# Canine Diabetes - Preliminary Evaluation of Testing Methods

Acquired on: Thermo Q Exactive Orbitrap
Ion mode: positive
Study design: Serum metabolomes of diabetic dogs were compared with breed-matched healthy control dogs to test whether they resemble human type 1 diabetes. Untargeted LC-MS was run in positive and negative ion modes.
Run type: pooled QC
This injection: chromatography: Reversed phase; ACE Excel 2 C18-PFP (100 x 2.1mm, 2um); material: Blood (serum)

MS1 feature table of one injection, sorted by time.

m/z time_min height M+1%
104.0341 0.29 1.3e5 -
102.0549 0.29 2.6e5 -
141.0908 0.30 2.5e5 -
142.9616 0.30 1.4e5 -
130.0497 0.32 1.0e5 -
120.0766 0.34 1.8e5 -
142.9614 0.34 1.3e5 -
115.0390 0.38 1.8e5 -
142.9616 0.41 1.3e5 -
142.9616 0.47 1.3e5 -
106.0078 0.54 3.8e5 -
212.9636 0.55 1.1e5 -
172.0181 0.55 5.9e5 6
147.0345 0.55 2.9e5 -
116.9756 0.55 2.6e5 -
209.0050 0.55 1.2e5 -
165.0448 0.55 9.3e4 -
167.9768 0.55 9.2e4 -
174.9846 0.55 7.2e5 -
184.9689 0.55 6.8e5 -
78.9970 0.55 6.6e5 -
134.0027 0.55 5.2e5 -
124.0185 0.55 4.4e5 -
106.0079 0.55 4.3e5 -
179.0603 0.55 3.3e5 -
144.0233 0.55 3.2e5 -
222.9602 0.55 3.1e5 10
199.0289 0.55 2.4e5 -
171.0341 0.55 2.2e5 -
225.9952 0.55 2.2e5 -
119.0395 0.55 2.1e5 -
152.0132 0.55 1.9e5 -
179.9897 0.55 1.8e5 -
149.0023 0.55 1.8e5 -
247.9426 0.55 1.7e5 -
149.0136 0.55 1.7e5 -
121.0074 0.55 1.6e5 -
88.9808 0.55 1.6e5 -
204.0266 0.55 1.6e5 -
181.0102 0.55 1.6e5 -
161.9971 0.55 1.3e5 -
194.0420 0.55 1.1e5 -
162.0452 0.55 9.8e4 -
139.9820 0.56 6.0e5 -
207.9848 0.56 4.2e5 -
162.0339 0.56 2.0e5 -
216.0110 0.56 1.7e5 -
201.9914 0.56 1.7e5 -
250.9551 0.56 1.6e5 -
139.0179 0.56 1.4e5 -
139.0293 0.56 1.2e5 -
202.9795 0.56 1.2e5 -
156.9741 0.56 1.0e5 -
190.0286 0.56 9.1e4 -
171.1488 0.56 1.7e5 -
208.9544 0.56 1.3e5 -
151.0043 0.58 3.0e5 -
231.9703 0.58 1.6e5 -
114.4974 0.58 6.9e5 -
100.0244 0.58 1.9e5 -
105.4755 0.58 1.7e5 -
151.9076 0.58 1.3e5 -
239.9377 0.58 9.0e4 -
97.0284 0.58 7.2e5 -
180.9013 0.58 7.0e5 -
200.9124 0.58 6.8e5 -
97.4702 0.58 6.7e5 -
106.4755 0.58 6.0e5 -
96.9708 0.58 5.0e5 -
86.9927 0.58 5.0e5 -
93.9841 0.58 4.2e5 -
91.0243 0.58 3.8e5 -
222.9290 0.58 3.6e5 -
83.5359 0.58 3.4e5 -
101.5276 0.58 3.3e5 -
137.4963 0.58 3.3e5 -
144.9918 0.58 3.3e5 -
132.9979 0.58 3.2e5 -
115.9815 0.58 3.1e5 -
232.9277 0.58 2.9e5 -
214.9169 0.58 2.9e5 -
94.0451 0.58 2.8e5 -
221.9276 0.58 2.7e5 -
91.5423 0.58 2.6e5 -
81.0142 0.58 2.4e5 -
228.9070 0.58 2.4e5 -
115.4808 0.58 2.4e5 -
153.9077 0.58 2.3e5 -
128.4868 0.58 2.3e5 -
161.9689 0.58 2.2e5 -
119.4818 0.58 2.2e5 -
147.9894 0.58 2.2e5 -
178.9013 0.58 2.2e5 -
93.0153 0.58 2.0e5 -
90.0197 0.58 2.0e5 -
111.9946 0.58 2.0e5 -
105.4921 0.58 1.9e5 -
114.9812 0.58 1.9e5 -
255.9438 0.58 1.8e5 -
187.9865 0.58 1.7e5 -
104.5233 0.58 1.6e5 -
116.0526 0.58 1.6e5 -
173.9289 0.58 1.5e5 -
106.5389 0.58 1.5e5 -
142.9773 0.58 1.5e5 -
123.0135 0.58 1.3e5 -
134.9966 0.58 1.3e5 -
116.0019 0.58 1.2e5 -
199.9130 0.58 1.0e5 -
110.4769 0.58 9.8e4 -
121.4731 0.58 9.2e4 -
110.4802 0.59 7.4e5 -
151.9494 0.59 7.2e5 10
185.0229 0.59 6.8e5 -
102.9893 0.59 6.6e5 -
179.9024 0.59 6.2e5 -
107.9780 0.59 6.2e5 -
137.9973 0.59 6.0e5 -
126.9980 0.59 5.7e5 -
105.9761 0.59 5.3e5 -
190.9789 0.59 4.9e5 -
167.9630 0.59 4.8e5 -
79.5195 0.59 4.3e5 -
130.9936 0.59 4.3e5 -
97.9913 0.59 4.1e5 -
139.9988 0.59 4.1e5 -
169.0455 0.59 4.1e5 -
129.9790 0.59 3.4e5 -
156.0138 0.59 3.2e5 -
157.9736 0.59 3.2e5 -
192.9758 0.59 3.1e5 17
163.0453 0.59 3.1e5 -
169.9599 0.59 2.9e5 -
88.9655 0.59 2.8e5 -
203.0333 0.59 2.7e5 -
102.5354 0.59 2.6e5 -
83.0372 0.59 2.5e5 -
125.4864 0.59 2.5e5 -
82.0222 0.59 2.3e5 -
88.5248 0.59 2.3e5 -
97.5337 0.59 2.2e5 -
91.5237 0.59 2.2e5 -
171.9586 0.59 2.2e5 -
312.8594 0.59 2.2e5 -
135.9941 0.59 2.1e5 -
233.9660 0.59 2.1e5 -
132.9814 0.59 1.8e5 -
126.9366 0.59 1.8e5 -
173.0298 0.59 1.8e5 -
104.0085 0.59 1.7e5 -
70.5143 0.59 1.7e5 -
271.9156 0.59 1.7e5 -
144.9470 0.59 1.5e5 -
77.9571 0.59 1.5e5 -
135.4944 0.59 1.5e5 -
145.9538 0.59 1.5e5 -
195.9679 0.59 1.4e5 -
240.9398 0.59 1.4e5 -
123.5024 0.59 1.3e5 -
273.9542 0.59 1.3e5 -
132.9026 0.59 1.2e5 -
169.9759 0.59 1.2e5 -
174.0245 0.59 1.2e5 -
142.9889 0.59 1.2e5 -
155.9740 0.59 1.1e5 -
168.0241 0.59 1.1e5 -
73.5318 0.59 1.1e5 -
82.0137 0.59 1.1e5 -
104.0303 0.59 1.0e5 -
123.0399 0.59 9.8e4 -
154.4968 0.59 9.7e4 -
100.5291 0.59 9.3e4 -
128.9336 0.59 9.1e4 -
136.9530 0.59 7.4e5 -
138.4967 0.59 6.9e5 -
99.0032 0.59 5.6e5 -
148.5022 0.59 4.1e5 -
136.4947 0.59 3.2e5 -
100.0290 0.59 3.1e5 -
220.9285 0.59 2.4e5 -
140.9614 0.59 2.2e5 -
88.4649 0.59 2.2e5 -
96.4702 0.59 2.1e5 -
140.0295 0.59 2.0e5 -
190.0023 0.59 1.8e5 -
176.9803 0.59 1.7e5 -
152.9066 0.59 1.7e5 -
88.5208 0.59 1.6e5 -
98.9722 0.59 1.5e5 -
199.9964 0.59 1.4e5 -
102.5182 0.59 1.3e5 -
86.9623 0.59 1.2e5 -
106.9632 0.59 1.2e5 -
158.9712 0.59 1.2e5 -
163.9645 0.59 1.2e5 -
111.9761 0.59 1.1e5 -
210.9501 0.59 1.1e5 -
151.9825 0.59 9.3e4 -
139.9631 0.59 6.5e5 -
144.9820 0.59 3.3e5 -
131.9740 0.59 2.0e5 -
116.9661 0.59 2.0e5 -
100.9315 0.59 1.5e5 -
146.9801 0.59 1.2e5 -
181.0999 0.59 1.2e5 -
164.0238 0.59 1.1e5 -
146.9372 0.59 9.8e4 -
248.8999 0.59 9.7e4 -
101.0345 0.59 9.3e4 -
160.9722 0.60 1.7e5 -
177.9574 0.60 1.2e5 -
200.9719 0.60 1.0e5 -
193.9887 0.61 9.0e4 -
164.9479 0.61 1.2e5 -
135.9452 0.61 2.3e5 -
127.0801 0.62 2.6e5 -
146.0810 0.62 1.5e5 -
115.0865 0.62 7.5e5 6
128.0705 0.62 5.3e5 9
104.9924 0.63 9.3e4 -
152.9462 0.63 2.3e5 -
185.0892 0.63 1.6e5 -
136.9732 0.64 7.1e5 -
153.1208 0.64 6.6e5 7
145.1133 0.64 5.1e5 -
154.9837 0.64 4.9e5 -
204.9596 0.64 3.5e5 -
175.1238 0.64 3.4e5 -
161.0872 0.64 2.5e5 -
155.0788 0.64 1.8e5 -
175.1024 0.64 1.7e5 -
191.0972 0.64 1.5e5 -
122.0787 0.64 1.3e5 -
159.1290 0.64 3.7e5 -
197.1268 0.64 1.7e5 -
249.1403 0.64 1.5e5 -
227.1372 0.64 1.4e5 -
279.1506 0.64 9.3e4 -
211.1424 0.64 1.4e5 -
263.1558 0.64 1.4e5 -
169.0007 0.64 1.0e5 -
265.1137 0.64 1.0e5 -
149.1147 0.64 1.0e5 -
387.0839 0.65 7.3e5 10
118.0661 0.65 7.2e5 -
299.0306 0.65 6.8e5 7
351.0441 0.65 6.3e5 8
334.0694 0.65 5.5e5 -
439.0977 0.65 4.4e5 16
403.0578 0.65 4.1e5 10
125.0896 0.65 3.5e5 -
422.1230 0.65 2.9e5 -
455.0714 0.65 2.7e5 -
438.0970 0.65 2.7e5 -
350.0431 0.65 2.5e5 -
80.0682 0.65 2.5e5 -
246.0162 0.65 2.5e5 -
83.0216 0.65 2.3e5 -
298.0298 0.65 2.3e5 -
367.0179 0.65 2.3e5 -
177.0282 0.65 2.3e5 -
262.9907 0.65 2.3e5 -
315.0042 0.65 2.1e5 -
402.0567 0.65 2.1e5 -
293.0136 0.65 2.0e5 -
543.1252 0.65 2.0e5 -
308.9868 0.65 1.9e5 -
123.0627 0.65 1.8e5 -
317.0951 0.65 1.7e5 -
507.0852 0.65 1.7e5 -
121.0834 0.65 1.5e5 -
419.0315 0.65 1.5e5 -
272.9466 0.65 1.5e5 -
119.0613 0.65 1.4e5 -
135.0989 0.65 1.4e5 -
454.0706 0.65 1.3e5 -
333.0692 0.65 1.3e5 -
141.9892 0.65 1.2e5 -
103.0189 0.65 1.2e5 -
106.0782 0.65 1.1e5 -
646.1508 0.65 1.1e5 -
109.0272 0.65 1.1e5 -
126.0849 0.65 1.1e5 -
594.1380 0.65 1.1e5 -
611.1128 0.65 1.1e5 -
558.0973 0.65 1.1e5 -
506.0846 0.65 1.0e5 -
95.0427 0.65 9.4e4 -
105.0634 0.65 9.1e4 -
230.0425 0.65 6.9e5 -
266.0822 0.65 6.9e5 -
161.0546 0.65 6.7e5 -
371.1103 0.65 6.3e5 13
318.0958 0.65 6.2e5 -
88.0677 0.65 5.8e5 -
282.0560 0.65 5.7e5 -
194.0027 0.65 5.5e5 -
99.0553 0.65 4.3e5 -
370.1094 0.65 4.0e5 -
386.0830 0.65 3.7e5 -
423.1238 0.65 3.7e5 12
126.0156 0.65 3.4e5 -
129.0544 0.65 2.8e5 -
108.0631 0.65 2.7e5 -
491.1117 0.65 2.6e5 -
94.0475 0.65 2.0e5 -
137.0187 0.65 2.0e5 -
109.0584 0.65 1.9e5 -
152.0691 0.65 1.9e5 -
490.1106 0.65 1.8e5 -
474.1370 0.65 1.5e5 -
361.0003 0.65 1.5e5 -
527.1520 0.65 1.5e5 -
542.1238 0.65 1.4e5 -
595.1391 0.65 1.4e5 -
265.0811 0.65 1.4e5 -
109.0411 0.65 1.4e5 -
170.0800 0.65 1.4e5 -
559.0992 0.65 1.4e5 -
526.1503 0.65 1.3e5 -
369.1090 0.65 1.2e5 -
213.0677 0.65 1.2e5 -
74.0019 0.65 1.2e5 -
137.0782 0.65 1.2e5 -
647.1529 0.65 1.1e5 -
152.9922 0.65 1.1e5 -
84.0636 0.65 1.1e5 -
578.1643 0.65 9.6e4 -
471.0450 0.65 9.6e4 -
610.1113 0.65 9.6e4 -
226.9511 0.65 9.2e4 -
137.0571 0.65 2.7e5 -
475.1378 0.65 2.1e5 -
108.0742 0.65 1.2e5 -
117.0654 0.65 1.2e5 -
579.1652 0.65 1.0e5 -
136.0569 0.65 1.0e5 -
241.0839 0.65 9.2e4 -
241.0001 0.66 4.1e5 -
256.9731 0.66 3.4e5 -
165.0135 0.66 3.2e5 -
345.0272 0.66 1.3e5 -
239.9993 0.66 1.0e5 -
188.9866 0.66 6.8e5 -
193.9725 0.66 2.7e5 -
184.0664 0.66 2.6e5 -
170.9561 0.66 2.1e5 -
272.1197 0.66 2.0e5 -
220.1062 0.66 1.8e5 -
234.1222 0.66 1.3e5 -
176.9641 0.66 1.0e5 -
288.0936 0.66 9.2e4 -
167.0923 0.66 9.0e4 -
168.0928 0.67 5.9e5 -
182.1085 0.67 2.5e5 -
286.1353 0.67 1.1e5 -
176.1004 0.67 7.6e5 8
235.0905 0.67 2.6e5 -
253.0468 0.67 2.2e5 -
192.0825 0.67 1.3e5 -
259.0550 0.67 1.3e5 -
225.0630 0.67 1.3e5 -
229.0824 0.67 6.6e5 -
187.1349 0.67 5.7e5 7
247.0385 0.67 5.6e5 -
199.1243 0.67 4.0e5 -
239.1485 0.67 1.6e5 -
291.1619 0.67 1.3e5 -
186.1340 0.67 1.1e5 -
245.0560 0.67 1.1e5 -
245.1295 0.67 1.0e5 -
157.0735 0.67 9.6e4 -
104.9924 0.67 9.6e4 -
192.1094 0.68 3.9e5 -
112.0580 0.68 3.2e5 -
192.1157 0.68 3.2e5 -
203.1086 0.68 3.2e5 -
234.1425 0.68 2.7e5 -
258.9573 0.68 1.0e5 -
253.1481 0.68 1.0e5 -
211.1264 0.68 9.9e4 -
160.5057 0.68 9.2e4 -
215.0979 0.68 8.9e4 -
122.0268 0.68 6.3e5 -
379.2166 0.68 2.5e5 -
163.1162 0.68 1.8e5 -
140.0196 0.68 1.6e5 -
176.1154 0.68 3.5e5 -
208.0836 0.68 2.9e5 -
97.0284 0.68 2.8e5 -
111.0391 0.68 2.5e5 -
143.0517 0.68 1.7e5 -
257.0711 0.68 1.6e5 -
145.4871 0.68 1.5e5 -
180.1259 0.68 1.5e5 -
190.0020 0.68 1.4e5 -
286.0247 0.68 1.4e5 -
152.0571 0.68 1.3e5 -
148.9979 0.68 1.2e5 -
97.9913 0.68 1.0e5 -
